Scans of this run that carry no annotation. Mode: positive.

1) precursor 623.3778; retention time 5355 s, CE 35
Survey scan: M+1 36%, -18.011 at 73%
picco 202.900: 66; picco 245.208: 160; picco 247.183: 57; picco 265.079: 50; picco 273.141: 54; picco 299.120: 128; picco 307.131: 129; picco 315.107: 65; picco 352.420: 52; picco 364.294: 65; picco 374.227: 163; picco 398.160: 49; picco 425.189: 55; picco 432.737: 93; picco 442.304: 49; picco 452.451: 71; picco 464.208: 120; picco 480.241: 63; picco 481.336: 71; picco 496.718: 57; picco 511.160: 66; picco 524.164: 71; picco 526.768: 141; picco 536.310: 49; picco 550.523: 117; picco 554.240: 55; picco 562.528: 57; picco 563.303: 73; picco 564.375: 73; picco 568.298: 76; picco 570.427: 71; picco 588.576: 154; picco 605.541: 76; picco 606.245: 999; picco 606.956: 149; picco 607.686: 87

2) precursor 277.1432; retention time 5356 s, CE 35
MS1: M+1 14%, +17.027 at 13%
picco 82.993: 999; picco 83.974: 642; picco 110.005: 42; picco 119.956: 30; picco 124.029: 75; picco 135.021: 42; picco 147.997: 73; picco 152.069: 87; picco 173.958: 28; picco 177.000: 46; picco 182.183: 28; picco 186.912: 22; picco 190.054: 79; picco 193.952: 26; picco 196.152: 72; picco 198.051: 34; picco 200.087: 48; picco 204.178: 54; picco 206.964: 24; picco 211.836: 32; picco 218.127: 165; picco 220.167: 30; picco 222.227: 132; picco 225.186: 34; picco 227.994: 61; picco 233.196: 52; picco 235.045: 351; picco 236.114: 368; picco 242.172: 77; picco 245.101: 38; picco 250.286: 302; picco 255.092: 22; picco 260.159: 682; picco 261.113: 54; picco 269.228: 32

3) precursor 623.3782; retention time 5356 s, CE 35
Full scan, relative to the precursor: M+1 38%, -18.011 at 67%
picco 192.841: 34; picco 222.240: 37; picco 247.220: 37; picco 271.113: 39; picco 285.277: 50; picco 295.142: 42; picco 308.318: 41; picco 310.146: 107; picco 314.264: 48; picco 368.076: 44; picco 371.212: 142; picco 408.679: 51; picco 414.435: 83; picco 426.734: 63; picco 432.252: 54; picco 433.035: 33; picco 462.986: 58; picco 476.579: 60; picco 480.295: 65; picco 485.996: 48; picco 494.138: 64; picco 496.146: 42; picco 512.428: 37; picco 520.821: 61; picco 538.137: 43; picco 546.271: 116; picco 548.268: 34; picco 550.445: 69; picco 561.381: 56; picco 564.318: 61; picco 575.895: 98; picco 588.507: 79; picco 589.827: 55; picco 592.319: 42; picco 606.362: 999; picco 607.201: 184

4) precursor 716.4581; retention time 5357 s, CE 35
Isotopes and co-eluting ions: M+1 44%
picco 275.205: 23; picco 425.309: 25; picco 438.794: 31; picco 453.506: 36; picco 467.262: 276; picco 491.318: 999; picco 492.198: 55; picco 521.479: 24; picco 543.670: 36; picco 544.601: 33; picco 555.563: 20; picco 567.283: 33; picco 585.950: 24; picco 617.366: 25; picco 624.548: 56; picco 682.318: 20; picco 687.552: 29; picco 699.473: 109

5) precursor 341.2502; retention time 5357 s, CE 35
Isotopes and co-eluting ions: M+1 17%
picco 120.984: 22; picco 168.983: 23; picco 173.075: 23; picco 247.184: 25; picco 299.309: 29; picco 305.198: 42; picco 323.216: 999; picco 326.311: 22

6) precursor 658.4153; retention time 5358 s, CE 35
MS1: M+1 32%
picco 192.083: 54; picco 221.260: 84; picco 230.292: 71; picco 307.082: 125; picco 309.188: 48; picco 315.109: 57; picco 353.136: 38; picco 396.440: 38; picco 407.146: 56; picco 430.502: 45; picco 432.362: 32; picco 444.212: 171; picco 445.335: 88; picco 447.169: 47; picco 461.520: 285; picco 462.458: 205; picco 463.439: 999; picco 471.230: 49; picco 479.238: 77; picco 480.026: 138; picco 480.715: 116; picco 481.331: 91; picco 530.367: 65; picco 571.323: 67; picco 584.971: 56; picco 602.329: 46; picco 607.399: 509; picco 611.499: 115; picco 613.807: 51; picco 617.383: 52; picco 619.169: 71; picco 623.791: 123; picco 625.361: 371; picco 642.486: 157; picco 643.486: 84; picco 645.365: 237

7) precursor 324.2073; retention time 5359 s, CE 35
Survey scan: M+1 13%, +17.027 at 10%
picco 212.122: 32; picco 268.241: 999

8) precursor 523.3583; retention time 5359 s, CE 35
picco 184.053: 233; picco 185.099: 93; picco 338.338: 31; picco 451.468: 22; picco 463.550: 21; picco 505.395: 999

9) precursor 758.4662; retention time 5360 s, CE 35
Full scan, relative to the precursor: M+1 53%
picco 229.197: 63; picco 241.104: 24; picco 307.212: 81; picco 349.360: 43; picco 369.309: 50; picco 387.472: 32; picco 407.693: 32; picco 437.324: 30; picco 443.313: 81; picco 455.336: 53; picco 460.712: 42; picco 461.430: 999; picco 465.683: 118; picco 466.423: 28; picco 478.889: 90; picco 479.663: 68; picco 501.235: 28; picco 509.353: 23; picco 511.456: 112; picco 519.201: 26; picco 522.124: 25; picco 529.424: 229; picco 533.471: 85; picco 534.346: 113; picco 543.162: 46; picco 547.282: 95; picco 552.740: 46; picco 561.513: 64; picco 587.232: 48; picco 605.561: 269; picco 628.487: 23; picco 637.280: 24; picco 655.431: 27; picco 714.437: 122; picco 740.352: 97; picco 741.137: 33

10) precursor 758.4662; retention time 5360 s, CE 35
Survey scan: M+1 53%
picco 281.267: 182; picco 284.995: 62; picco 307.183: 79; picco 308.178: 169; picco 341.189: 99; picco 353.006: 71; picco 406.397: 72; picco 444.513: 139; picco 456.851: 93; picco 460.426: 68; picco 461.436: 433; picco 462.455: 999; picco 467.272: 111; picco 479.107: 219; picco 480.374: 220; picco 511.373: 61; picco 512.157: 119; picco 519.266: 65; picco 530.250: 490; picco 534.297: 61; picco 535.427: 83; picco 547.095: 79; picco 548.408: 100; picco 549.374: 63; picco 569.150: 57; picco 593.349: 102; picco 606.444: 171; picco 624.003: 74; picco 624.689: 119; picco 681.318: 84; picco 687.635: 62; picco 697.490: 58; picco 699.566: 161; picco 711.604: 75; picco 725.646: 63; picco 741.459: 253

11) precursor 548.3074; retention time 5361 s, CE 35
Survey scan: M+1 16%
picco 234.904: 32; picco 406.207: 53; picco 407.407: 94; picco 425.109: 20; picco 441.043: 999; picco 485.504: 25; picco 486.297: 62; picco 487.300: 135; picco 505.342: 54; picco 512.507: 31; picco 529.260: 145; picco 530.388: 328

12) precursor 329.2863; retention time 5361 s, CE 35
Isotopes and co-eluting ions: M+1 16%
picco 133.074: 22; picco 173.047: 21; picco 175.066: 29; picco 182.971: 31; picco 185.114: 28; picco 213.150: 43; picco 215.157: 38; picco 226.253: 22; picco 249.274: 22; picco 250.984: 113; picco 252.952: 274; picco 255.128: 98; picco 265.108: 26; picco 269.273: 47; picco 270.216: 25; picco 271.292: 30; picco 283.269: 102; picco 287.287: 32; picco 287.995: 42; picco 293.287: 82; picco 297.232: 30; picco 298.359: 30; picco 309.022: 21; picco 311.232: 999; picco 312.159: 37; picco 319.889: 43

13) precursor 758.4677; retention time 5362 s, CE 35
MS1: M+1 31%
picco 229.199: 26; picco 291.203: 24; picco 307.312: 99; picco 352.339: 20; picco 369.293: 62; picco 419.347: 26; picco 421.387: 26; picco 437.482: 47; picco 443.418: 187; picco 461.395: 999; picco 465.325: 130; picco 466.313: 110; picco 467.235: 28; picco 479.259: 148; picco 493.479: 32; picco 511.338: 90; picco 529.337: 418; picco 533.321: 81; picco 534.376: 230; picco 547.410: 156; picco 561.103: 40; picco 576.583: 30; picco 596.397: 38; picco 605.438: 70; picco 617.331: 20; picco 623.221: 32; picco 637.682: 27; picco 695.589: 21; picco 697.906: 38; picco 700.853: 24

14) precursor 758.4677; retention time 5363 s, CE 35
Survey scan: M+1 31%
picco 281.116: 56; picco 292.890: 53; picco 307.068: 109; picco 308.112: 56; picco 391.425: 96; picco 425.243: 52; picco 435.298: 81; picco 444.517: 81; picco 456.319: 188; picco 461.307: 502; picco 462.366: 999; picco 466.281: 148; picco 467.377: 192; picco 512.616: 84; picco 516.154: 52; picco 519.463: 134; picco 529.384: 95; picco 530.433: 427; picco 535.184: 238; picco 544.441: 173; picco 547.250: 106; picco 561.453: 74; picco 564.388: 56; picco 571.086: 86; picco 587.383: 80; picco 597.415: 74; picco 606.491: 115; picco 636.706: 72; picco 639.344: 62; picco 692.108: 135; picco 696.466: 95; picco 701.209: 83; picco 713.337: 79; picco 723.524: 93; picco 724.502: 70; picco 741.491: 356

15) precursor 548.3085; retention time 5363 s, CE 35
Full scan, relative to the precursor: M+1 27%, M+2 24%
picco 235.027: 21; picco 363.243: 31; picco 407.406: 69; picco 425.001: 23; picco 441.009: 999; picco 449.393: 25; picco 486.090: 46; picco 487.294: 181; picco 504.364: 32; picco 505.306: 40; picco 529.397: 151; picco 530.388: 328; picco 531.204: 28

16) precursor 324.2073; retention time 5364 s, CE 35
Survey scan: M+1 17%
picco 212.115: 25; picco 268.076: 999

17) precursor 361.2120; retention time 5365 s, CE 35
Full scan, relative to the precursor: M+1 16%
picco 123.135: 68; picco 150.150: 62; picco 175.063: 74; picco 202.109: 98; picco 212.871: 62; picco 227.247: 143; picco 238.744: 80; picco 246.052: 98; picco 249.032: 62; picco 251.050: 178; picco 252.104: 141; picco 253.275: 259; picco 255.024: 86; picco 268.995: 117; picco 277.237: 98; picco 279.195: 190; picco 287.063: 141; picco 301.329: 301; picco 302.051: 111; picco 305.186: 124; picco 306.201: 93; picco 315.298: 240; picco 317.000: 124; picco 320.249: 98; picco 325.319: 166; picco 333.245: 534; picco 334.303: 55; picco 343.391: 999; picco 351.865: 62

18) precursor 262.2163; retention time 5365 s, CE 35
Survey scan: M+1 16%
picco 104.954: 542; picco 121.966: 999

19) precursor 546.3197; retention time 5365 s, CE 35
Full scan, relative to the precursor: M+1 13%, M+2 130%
picco 331.167: 21; picco 362.208: 103; picco 380.212: 106; picco 392.436: 20; picco 405.350: 428; picco 448.329: 57; picco 485.234: 638; picco 503.316: 234; picco 528.264: 999; picco 529.255: 29

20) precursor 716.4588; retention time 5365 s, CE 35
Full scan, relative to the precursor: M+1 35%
picco 213.085: 287; picco 222.951: 118; picco 257.072: 151; picco 276.270: 167; picco 281.321: 142; picco 284.892: 173; picco 296.972: 135; picco 357.352: 167; picco 389.144: 118; picco 397.210: 345; picco 419.214: 189; picco 424.237: 188; picco 426.232: 212; picco 446.110: 159; picco 461.227: 118; picco 469.325: 118; picco 491.330: 999; picco 492.174: 741; picco 494.174: 235; picco 497.075: 134; picco 502.944: 119; picco 509.283: 204; picco 544.439: 135; picco 568.220: 251; picco 583.281: 110; picco 584.364: 260; picco 619.593: 118; picco 627.948: 173; picco 650.145: 126; picco 659.609: 118; picco 668.469: 126; picco 675.102: 102; picco 682.588: 212; picco 686.390: 235; picco 699.407: 486; picco 700.437: 696

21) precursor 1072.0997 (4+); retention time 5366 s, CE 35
picco 409.131: 217; picco 508.805: 93; picco 603.632: 101; picco 634.933: 142; picco 650.654: 134; picco 753.109: 109; picco 778.517: 160; picco 826.779: 116; picco 835.505: 113; picco 845.036: 228; picco 908.370: 636; picco 909.265: 705; picco 964.243: 473; picco 992.062: 381; picco 1046.914: 231; picco 1074.863: 142; picco 1106.965: 149; picco 1215.503: 140; picco 1234.999: 824; picco 1235.813: 375; picco 1237.573: 222; picco 1292.427: 999; picco 1293.249: 157; picco 1299.033: 124; picco 1321.463: 302; picco 1492.199: 215; picco 1497.144: 173; picco 1504.087: 94; picco 1505.564: 153; picco 1537.726: 135; picco 1541.381: 88; picco 1552.557: 183; picco 1661.589: 221; picco 1689.971: 123; picco 1753.225: 95; picco 1890.640: 105

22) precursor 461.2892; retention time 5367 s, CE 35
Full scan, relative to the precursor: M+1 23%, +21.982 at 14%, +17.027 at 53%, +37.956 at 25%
picco 133.073: 60; picco 147.009: 28; picco 149.123: 49; picco 159.192: 36; picco 173.180: 28; picco 193.067: 64; picco 207.056: 52; picco 211.127: 30; picco 223.283: 53; picco 225.034: 39; picco 229.241: 31; picco 233.208: 31; picco 235.162: 55; picco 265.248: 43; picco 267.231: 44; picco 269.184: 37; picco 271.246: 41; picco 279.183: 313; picco 287.140: 32; picco 297.195: 162; picco 307.250: 33; picco 329.183: 30; picco 330.921: 40; picco 345.319: 42; picco 351.268: 434; picco 363.309: 154; picco 369.394: 679; picco 371.391: 63; picco 377.148: 46; picco 387.381: 205; picco 389.374: 43; picco 405.203: 75; picco 407.385: 111; picco 425.444: 37; picco 443.360: 999; picco 451.835: 91

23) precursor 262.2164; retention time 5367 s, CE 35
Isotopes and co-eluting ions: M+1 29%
picco 104.910: 488; picco 121.934: 999

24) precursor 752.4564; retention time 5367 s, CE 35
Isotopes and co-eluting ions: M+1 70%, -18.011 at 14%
picco 323.305: 128; picco 336.061: 93; picco 339.364: 146; picco 358.294: 81; picco 391.250: 118; picco 404.358: 87; picco 436.252: 111; picco 460.179: 118; picco 465.107: 111; picco 473.429: 204; picco 474.540: 105; picco 475.787: 116; picco 480.166: 99; picco 496.491: 105; picco 501.031: 210; picco 506.196: 111; picco 519.156: 128; picco 534.646: 116; picco 556.129: 151; picco 569.597: 333; picco 572.513: 441; picco 581.643: 94; picco 583.541: 233; picco 590.439: 999; picco 605.376: 181; picco 608.087: 261; picco 617.417: 82; picco 622.547: 99; picco 660.390: 333; picco 663.825: 335; picco 681.330: 82; picco 693.403: 102; picco 704.138: 93; picco 708.508: 93; picco 733.597: 277; picco 734.547: 510

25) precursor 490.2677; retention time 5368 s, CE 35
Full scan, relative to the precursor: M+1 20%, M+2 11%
picco 164.950: 100; picco 209.170: 45; picco 237.134: 225; picco 251.127: 99; picco 252.079: 73; picco 252.975: 97; picco 254.254: 36; picco 280.845: 85; picco 286.223: 41; picco 293.863: 47; picco 297.206: 36; picco 302.968: 41; picco 324.303: 75; picco 340.921: 54; picco 356.268: 36; picco 358.152: 72; picco 362.232: 49; picco 368.998: 65; picco 375.840: 42; picco 381.436: 54; picco 382.984: 999; picco 399.322: 49; picco 400.207: 74; picco 405.157: 45; picco 416.189: 61; picco 421.505: 36; picco 423.459: 67; picco 428.462: 41; picco 430.112: 46; picco 433.368: 61; picco 434.168: 133; picco 441.355: 73; picco 444.244: 47; picco 447.394: 49; picco 454.768: 391; picco 474.179: 77

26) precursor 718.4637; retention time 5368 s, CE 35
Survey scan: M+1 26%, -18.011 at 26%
picco 250.917: 193; picco 271.245: 114; picco 275.190: 128; picco 327.088: 145; picco 344.846: 218; picco 354.083: 112; picco 357.310: 211; picco 454.186: 169; picco 459.526: 185; picco 467.876: 423; picco 468.560: 178; picco 469.343: 289; picco 481.385: 175; picco 491.540: 625; picco 503.543: 191; picco 516.441: 129; picco 519.086: 215; picco 523.328: 160; picco 532.850: 120; picco 546.901: 144; picco 556.191: 453; picco 557.224: 155; picco 572.266: 128; picco 575.625: 135; picco 584.513: 453; picco 588.338: 144; picco 590.666: 255; picco 616.141: 112; picco 618.377: 143; picco 636.947: 192; picco 646.231: 147; picco 657.255: 144; picco 672.121: 231; picco 682.060: 736; picco 700.501: 999; picco 701.267: 119

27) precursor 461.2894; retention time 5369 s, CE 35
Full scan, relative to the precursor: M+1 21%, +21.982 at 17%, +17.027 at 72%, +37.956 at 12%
picco 137.155: 24; picco 145.135: 25; picco 155.019: 25; picco 161.000: 44; picco 187.109: 38; picco 192.941: 95; picco 207.021: 77; picco 208.953: 56; picco 215.240: 147; picco 229.044: 67; picco 235.163: 56; picco 237.262: 27; picco 253.120: 54; picco 255.131: 40; picco 259.314: 25; picco 261.133: 41; picco 271.196: 43; picco 279.204: 262; picco 297.022: 237; picco 315.171: 30; picco 331.348: 27; picco 349.147: 46; picco 351.376: 244; picco 353.107: 23; picco 363.354: 73; picco 369.278: 484; picco 371.156: 22; picco 377.186: 57; picco 387.315: 119; picco 395.765: 23; picco 405.431: 24; picco 415.211: 24; picco 417.369: 36; picco 425.350: 31; picco 433.210: 37; picco 443.331: 999

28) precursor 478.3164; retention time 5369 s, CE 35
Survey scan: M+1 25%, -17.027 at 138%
picco 143.046: 108; picco 169.023: 175; picco 180.215: 97; picco 181.053: 74; picco 199.866: 108; picco 213.123: 67; picco 243.065: 256; picco 251.226: 67; picco 252.987: 128; picco 267.231: 81; picco 279.272: 202; picco 296.272: 175; picco 318.106: 128; picco 324.233: 115; picco 337.177: 499; picco 340.109: 217; picco 362.337: 108; picco 374.754: 95; picco 377.410: 175; picco 378.395: 136; picco 402.161: 108; picco 406.371: 74; picco 418.193: 210; picco 419.209: 135; picco 420.479: 209; picco 426.932: 68; picco 429.470: 236; picco 431.177: 102; picco 433.233: 74; picco 436.196: 95; picco 441.455: 108; picco 443.457: 67; picco 447.092: 81; picco 450.426: 101; picco 460.398: 999; picco 461.331: 213

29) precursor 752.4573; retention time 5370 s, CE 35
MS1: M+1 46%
picco 288.206: 46; picco 310.864: 62; picco 324.390: 85; picco 352.131: 49; picco 375.341: 72; picco 403.233: 121; picco 438.455: 82; picco 444.298: 49; picco 452.259: 131; picco 467.947: 75; picco 473.490: 184; picco 474.149: 46; picco 478.369: 72; picco 499.185: 102; picco 519.543: 78; picco 520.359: 49; picco 523.968: 131; picco 525.574: 49; picco 562.230: 137; picco 565.569: 134; picco 570.419: 301; picco 572.453: 111; picco 590.491: 999; picco 591.870: 66; picco 605.686: 43; picco 624.531: 46; picco 640.787: 80; picco 651.296: 111; picco 660.278: 79; picco 676.104: 69; picco 692.511: 154; picco 708.361: 69; picco 713.896: 63; picco 716.815: 46; picco 734.283: 273; picco 735.305: 131

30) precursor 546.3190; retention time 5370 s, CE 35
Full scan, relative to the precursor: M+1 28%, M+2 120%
picco 296.240: 29; picco 331.388: 26; picco 351.219: 26; picco 362.167: 64; picco 366.311: 28; picco 380.338: 103; picco 392.264: 40; picco 405.405: 372; picco 448.110: 26; picco 485.272: 649; picco 503.312: 233; picco 528.257: 999

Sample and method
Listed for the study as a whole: Petroselinum crispum, blank sample
Instrument: LTQ-FT (Thermo Fisher Scientific)
This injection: organism: Petroselinum crispum; treatment: greenhouse grown, 34S labeled; tissue: shoot; cultivar: Paramount
Data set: LC-MS analysis of parsley
Accession: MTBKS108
